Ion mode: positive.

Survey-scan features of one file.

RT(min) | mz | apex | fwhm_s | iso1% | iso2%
3.58 | 295.130 | 2.6e1 | 4 | - | -
3.58 | 110.024 | 1.1e1 | 13 | - | -
3.58 | 145.931 | 6.1e0 | 3 | - | -
3.58 | 171.993 | 5.1e0 | 3 | - | -
3.59 | 112.017 | 1.8e1 | 7 | - | -
3.59 | 681.084 | 1.3e1 | 3 | - | -
3.60 | 579.131 | 3.7e1 | 3 | - | -
3.60 | 1214.205 | 3.0e1 | 2 | - | -
3.60 | 327.204 | 2.9e1 | 3 | - | -
3.61 | 201.011 | 1.9e1 | 9 | - | -
3.61 | 732.053 | 5.1e0 | 5 | - | -
3.64 | 565.159 | 6.1e0 | 5 | - | -
3.65 | 727.213 | 2.3e1 | 4 | - | -
3.65 | 130.164 | 2.0e1 | 3 | - | -
3.65 | 142.967 | 1.2e1 | 4 | - | -
3.69 | 121.122 | 6.1e0 | 6 | - | -
3.70 | 147.047 | 2.6e1 | 3 | - | -
3.70 | 115.967 | 1.3e1 | 14 | - | -
3.70 | 773.212 | 9.5e0 | 5 | - | -
3.70 | 179.072 | 5.1e0 | 5 | - | -
3.70 | 652.155 | 1.2e1 | 3 | - | -
3.71 | 255.126 | 2.6e1 | 2 | - | -
3.71 | 743.218 | 2.3e1 | 3 | - | -
3.72 | 130.970 | 4.1e1 | 4 | - | -
3.72 | 139.966 | 9.5e0 | 5 | - | -
3.72 | 112.961 | 8.1e0 | 5 | - | -
3.73 | 201.014 | 1.8e1 | 6 | - | -
3.75 | 110.020 | 1.3e1 | 4 | - | -
3.75 | 143.966 | 9.1e0 | 6 | - | -
3.77 | 186.964 | 2.9e1 | 7 | - | -
3.78 | 100.512 | 1.0e1 | 9 | - | -
3.78 | 107.074 | 7.1e0 | 4 | - | -
3.79 | 338.557 | 3.6e1 | 4 | - | -
3.80 | 1163.306 | 4.3e1 | 3 | - | -
3.80 | 684.075 | 1.0e1 | 4 | - | -
3.81 | 619.107 | 2.2e1 | 3 | 36 | -
3.81 | 615.154 | 2.0e1 | 4 | - | -
3.81 | 1217.215 | 1.9e1 | 3 | - | -
3.81 | 1796.384 | 1.5e1 | 3 | - | -
3.81 | 112.019 | 1.7e1 | 8 | - | -
